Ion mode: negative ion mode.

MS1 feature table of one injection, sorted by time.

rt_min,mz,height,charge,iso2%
17.67,452.337,1.9e1,-,-
17.67,877.666,1.2e1,-,-
17.68,925.228,2.7e1,-,-
17.68,572.432,2.1e1,-,-
17.68,120.897,1.1e1,-,-
17.68,102.958,1.1e1,-,-
17.69,719.463,5.6e1,1,-
17.69,695.520,2.3e1,-,-
17.71,714.185,1.7e1,-,-
17.71,791.515,1.2e1,-,-
17.72,709.538,1.7e1,-,-
17.72,759.603,1.1e1,-,-
17.73,692.517,1.8e1,-,-
17.73,764.578,1.3e1,-,-
17.74,613.421,6.5e1,-,-
17.74,723.578,2.7e1,-,-
17.74,339.189,2.4e1,-,-
17.75,425.091,1.6e1,-,-
17.76,926.219,1.6e1,-,-
17.76,198.858,1.3e1,-,-
17.77,125.926,2.9e1,-,-
17.77,667.516,1.8e1,-,-
17.78,199.849,5.4e1,-,-
17.78,695.539,3.0e1,-,-
17.78,437.331,2.0e1,-,-
17.78,683.482,3.9e1,-,-
17.82,421.778,6.7e1,-,-
17.85,207.832,6.9e1,-,-
17.85,100.930,6.5e1,-,-
17.86,129.867,4.4e1,-,-
17.87,161.848,6.8e1,-,-
17.88,163.842,5.2e1,-,-
17.88,312.737,5.1e1,-,-
17.88,302.713,4.8e1,-,-
17.88,341.720,3.8e1,-,-
17.88,118.899,2.7e1,-,-
17.88,350.696,1.9e1,-,-
17.90,143.864,5.1e1,-,-
17.90,190.833,4.4e1,-,-
17.90,245.797,3.1e1,-,-
17.90,159.859,2.3e1,-,-
17.91,128.877,5.8e1,-,-
17.91,129.872,3.3e1,-,-
17.92,287.794,4.9e1,-,-
17.92,289.790,3.0e1,-,-
17.93,112.984,4.1e1,-,-
17.93,648.615,2.7e1,-,-
17.93,254.831,2.6e1,-,-
17.93,410.761,2.2e1,-,-
17.93,183.012,1.8e1,-,-
17.94,253.832,5.8e1,-,-
17.94,134.873,4.5e1,-,-
17.94,170.868,4.4e1,-,-
17.94,414.747,3.0e1,-,-
17.94,138.905,2.8e1,-,-
17.94,654.634,4.4e1,-,-
17.94,708.599,2.7e1,-,-
17.94,369.747,2.0e1,-,-
17.94,260.858,1.6e1,-,-
17.94,330.786,1.5e1,-,-
17.94,556.655,1.5e1,-,-
17.95,135.900,3.4e1,-,-
17.95,324.764,3.0e1,-,-
17.95,605.662,2.7e1,-,-
17.95,376.792,2.0e1,-,-
17.95,740.562,1.6e1,-,-
17.96,582.695,3.2e1,-,-
17.96,677.610,2.8e1,-,-
17.96,755.564,2.3e1,-,-
17.97,352.847,5.8e1,-,-
17.97,537.700,4.8e1,-,-
17.97,531.673,3.7e1,-,-
17.97,182.895,2.8e1,-,-
17.97,101.937,2.3e1,-,-
17.97,114.944,2.3e1,-,-
17.97,681.636,1.8e1,-,-
17.97,162.929,1.8e1,-,-
17.97,862.538,1.5e1,-,-
17.98,218.867,6.9e1,-,-
17.98,525.704,5.1e1,-,-
17.98,469.780,4.9e1,-,-
17.98,658.622,4.0e1,-,-
17.98,326.826,2.5e1,-,-
17.98,421.794,2.3e1,-,-
17.98,319.804,2.0e1,-,-
17.98,190.873,1.9e1,-,-
17.98,695.601,1.5e1,-,-
17.99,334.787,4.7e1,-,-
17.99,671.621,4.0e1,-,-
18.00,379.778,4.4e1,-,-
18.00,103.920,3.6e1,-,-
18.00,129.882,2.0e1,-,-
18.00,734.571,1.5e1,-,-
18.00,794.513,1.5e1,-,-
18.00,705.573,1.3e1,-,-
18.00,483.700,1.1e1,-,-
18.01,174.879,5.8e1,-,-
18.01,424.778,4.2e1,-,-
18.01,116.928,3.8e1,-,-
18.01,480.719,3.6e1,-,-
18.01,508.709,2.8e1,-,-
18.01,572.718,2.4e1,-,-
18.01,467.751,2.1e1,-,-
18.02,541.706,6.1e1,-,-
18.02,452.722,2.5e1,-,-
18.03,174.875,5.4e1,-,-
18.03,671.634,3.7e1,-,-
18.03,576.661,1.5e1,-,-
18.03,186.871,1.3e1,-,-
18.03,137.898,1.1e1,-,-
18.04,453.779,6.5e1,-,-
18.04,352.850,6.3e1,-,-
18.04,421.786,2.3e1,-,-
18.04,101.939,1.9e1,-,-
18.04,578.694,1.7e1,-,-
18.04,207.926,9.8e0,-,-
18.05,640.621,2.2e1,-,-
18.05,570.701,6.9e1,-,-
18.05,716.623,3.5e1,-,-
18.05,658.635,2.8e1,-,-
18.05,260.862,2.1e1,-,-
18.05,245.799,1.4e1,-,-
18.06,469.771,4.9e1,-,-
18.06,364.790,4.0e1,-,-
18.06,290.791,2.4e1,-,-
18.06,788.566,2.3e1,-,-
18.06,219.874,2.1e1,-,-
18.06,138.903,1.8e1,-,-
18.07,642.631,2.3e1,-,-
18.07,305.860,2.0e1,-,-
18.07,757.554,1.6e1,-,-
18.07,760.559,1.0e1,-,-
18.07,157.931,8.8e0,-,-
18.08,496.715,2.9e1,-,-
18.08,638.627,2.2e1,-,-
18.08,335.794,1.9e1,-,-
18.10,352.843,4.8e1,-,-
18.10,379.784,3.0e1,-,-
18.10,103.919,2.4e1,-,-
18.10,609.635,1.8e1,-,-
18.10,681.609,9.1e0,-,-
18.11,718.615,1.6e1,-,-
18.11,274.863,1.5e1,-,-
18.11,186.879,1.4e1,-,-
18.11,531.700,1.4e1,-,-
18.11,377.795,1.3e1,-,-
18.11,340.836,8.1e0,-,-
18.12,554.713,2.1e1,-,-
18.13,134.866,1.4e1,-,-
18.13,457.760,1.2e1,-,-
18.13,440.808,9.1e0,-,-
18.13,291.794,8.0e0,-,-
18.14,103.947,9.1e0,-,-
18.15,560.686,1.3e1,-,-
18.15,305.855,1.1e1,-,-
18.15,313.814,6.1e0,-,-
18.16,183.017,1.9e1,-,-
18.16,605.660,1.6e1,-,-
18.16,274.856,1.0e1,-,-
18.17,334.787,3.5e1,-,-
18.17,332.800,1.3e1,-,-
18.17,376.798,1.3e1,-,-
18.17,536.680,9.1e0,-,-
18.17,759.620,7.1e0,-,-
18.18,571.673,8.6e0,-,-
18.19,379.779,2.2e1,-,-
18.19,129.879,1.7e1,-,-
18.19,467.762,1.4e1,-,-
18.19,132.870,1.1e1,-,-
18.20,263.867,6.9e1,-,-
18.20,728.600,7.1e0,-,-
18.21,188.929,6.1e0,-,-
18.22,453.786,2.5e1,-,-
18.22,363.786,1.2e1,-,-
18.22,308.853,9.1e0,-,-
18.22,534.727,7.1e0,-,-
18.22,436.727,7.1e0,-,-
18.22,152.896,2.7e1,-,-
18.22,336.849,2.6e1,-,-
18.23,263.862,5.1e1,-,-
18.23,218.870,4.2e1,-,-
18.23,206.972,1.6e1,-,-
18.23,324.760,1.0e1,-,-
18.23,574.684,7.6e0,-,-
18.23,551.701,7.1e0,-,-
18.24,115.919,9.5e0,-,-
18.24,100.954,9.2e0,-,-
18.25,424.783,2.1e1,-,-
18.25,420.781,1.5e1,-,-
18.25,130.889,8.0e0,-,-
18.26,459.740,9.1e0,-,-
18.26,162.890,8.1e0,-,-
18.26,134.863,8.1e0,-,-
18.26,562.658,7.1e0,-,-
18.26,693.560,6.1e0,-,-
18.27,537.684,1.3e1,-,-
18.27,206.920,8.5e0,-,-
18.28,308.848,9.0e0,-,-
18.28,117.934,7.1e0,-,-
18.28,156.881,7.1e0,-,-
18.29,134.989,8.5e0,-,-
18.30,570.693,2.1e1,-,-
18.31,574.661,7.1e0,-,-
18.32,101.934,1.1e1,-,-
18.33,180.900,1.4e1,-,-
18.33,105.933,8.1e0,-,-
18.34,218.866,2.6e1,-,-
18.34,150.917,1.2e1,-,-
18.34,132.869,8.1e0,-,-
18.35,152.898,1.7e1,-,-
18.35,297.826,6.1e0,-,-
18.37,136.906,1.1e1,-,-
18.37,342.803,7.1e0,-,-
18.38,162.978,1.3e1,-,-
18.38,206.913,8.1e0,-,-
18.38,178.975,8.1e0,-,-
18.40,156.890,8.1e0,-,-
18.40,387.794,7.1e0,-,-
18.41,134.984,9.1e0,-,-
18.42,263.865,3.3e1,-,-
18.42,129.879,9.1e0,-,-
18.43,262.862,1.9e1,-,-
18.44,146.938,4.2e1,-,-
18.44,183.016,1.4e1,-,-
18.44,162.986,1.3e1,-,-
18.45,190.927,4.4e1,-,-
18.46,307.856,2.8e1,-,-
18.46,541.711,7.4e0,-,-
18.47,180.892,8.1e0,-,-
18.47,294.828,7.7e0,-,-
18.49,174.875,1.8e1,-,-
18.49,105.934,9.1e0,-,-
18.50,206.972,1.7e1,-,-
18.50,100.934,6.1e0,-,-
18.51,178.972,1.2e1,-,-
18.51,150.914,1.0e1,-,-
18.51,469.770,9.1e0,-,-
18.51,159.897,7.2e0,-,-
18.53,217.858,2.4e1,-,-
18.53,424.768,9.1e0,-,-
18.54,101.937,7.2e0,-,-
18.54,145.931,1.3e1,-,-
18.57,183.017,1.8e1,-,-
18.57,218.868,1.6e1,-,-
18.58,307.849,2.6e1,-,-
18.58,156.899,7.1e0,-,-
18.59,152.902,1.2e1,-,-
18.59,134.989,9.1e0,-,-
18.61,196.882,6.1e0,-,-
18.62,262.853,2.3e1,-,-
18.62,210.949,6.1e0,-,-
18.64,162.980,1.4e1,-,-
18.65,145.926,1.7e1,-,-
18.65,103.917,1.3e1,-,-
18.65,294.828,6.1e0,-,-
18.65,190.923,3.0e1,-,-
18.65,379.783,8.1e0,-,-
18.66,262.858,1.4e1,-,-
18.66,134.985,1.2e1,-,-
18.66,162.888,1.2e1,-,-
18.66,100.934,7.1e0,-,-
18.68,134.866,1.1e1,-,-
18.68,178.980,1.0e1,-,-
18.69,307.854,2.1e1,-,-
18.69,145.934,1.3e1,-,-
18.70,180.895,7.1e0,-,-
18.71,263.865,2.2e1,-,-
18.71,469.784,8.1e0,-,-
18.74,134.988,1.4e1,-,-
18.74,152.892,1.1e1,-,-
18.75,217.860,1.8e1,-,-
18.76,190.926,2.9e1,-,-
18.77,159.895,6.1e0,-,-
18.78,262.855,1.0e1,-,-
18.79,174.874,1.3e1,-,-
18.79,103.921,1.1e1,-,-
18.80,180.896,8.8e0,-,-
18.82,183.013,2.2e1,-,-
18.83,102.947,3.9e1,-,-
18.83,352.842,1.1e1,-,-
18.84,217.864,1.9e1,-,-
18.86,307.858,1.5e1,-,-
18.87,103.919,1.5e1,-,-
18.88,229.013,7.1e0,-,-
18.89,116.927,2.4e1,-,-
18.89,152.896,1.1e1,-,-
18.91,134.868,1.2e1,-,-
18.91,145.927,1.2e1,-,-
18.92,132.866,8.1e0,-,-
18.95,134.863,7.1e0,-,-
18.97,145.928,1.3e1,-,-
18.97,159.889,9.1e0,-,-
18.98,218.863,9.1e0,-,-
19.00,183.011,2.2e1,-,-
19.00,206.973,1.6e1,-,-
19.00,217.858,1.6e1,-,-
19.00,162.979,1.6e1,-,-
19.00,103.917,9.1e0,-,-
19.02,336.832,8.1e0,-,-
19.02,162.888,7.1e0,-,-
19.03,116.926,1.7e1,-,-
19.04,190.924,2.0e1,-,-
19.06,146.937,2.4e1,-,-
19.06,117.927,7.1e0,-,-
19.08,190.928,2.2e1,-,-
19.10,206.976,2.6e1,-,-
19.10,160.892,8.1e0,-,-
19.11,118.995,9.1e0,-,-
19.11,180.903,8.0e0,-,-
19.13,158.894,6.3e0,-,-
19.16,352.849,8.1e0,-,-
19.17,262.862,1.3e1,-,-
19.17,294.815,6.1e0,-,-
19.18,162.894,1.1e1,-,-
19.19,190.935,1.1e1,-,-
19.19,160.888,7.1e0,-,-
19.20,263.868,1.4e1,-,-
19.20,217.855,1.4e1,-,-
19.25,102.946,2.7e1,-,-
19.25,183.012,2.0e1,-,-
19.26,103.918,1.6e1,-,-
19.28,190.877,9.1e0,-,-
19.29,146.942,1.8e1,-,-
19.29,158.884,6.1e0,-,-
19.30,134.985,1.3e1,-,-
19.30,174.873,1.0e1,-,-
19.33,160.895,9.1e0,-,-
19.34,145.929,1.1e1,-,-
19.36,206.971,2.1e1,-,-
19.37,162.892,8.1e0,-,-
19.39,103.915,1.4e1,-,-
19.40,146.938,2.0e1,-,-
19.40,134.874,8.1e0,-,-
19.42,352.842,6.6e0,-,-
19.47,132.866,1.1e1,-,-
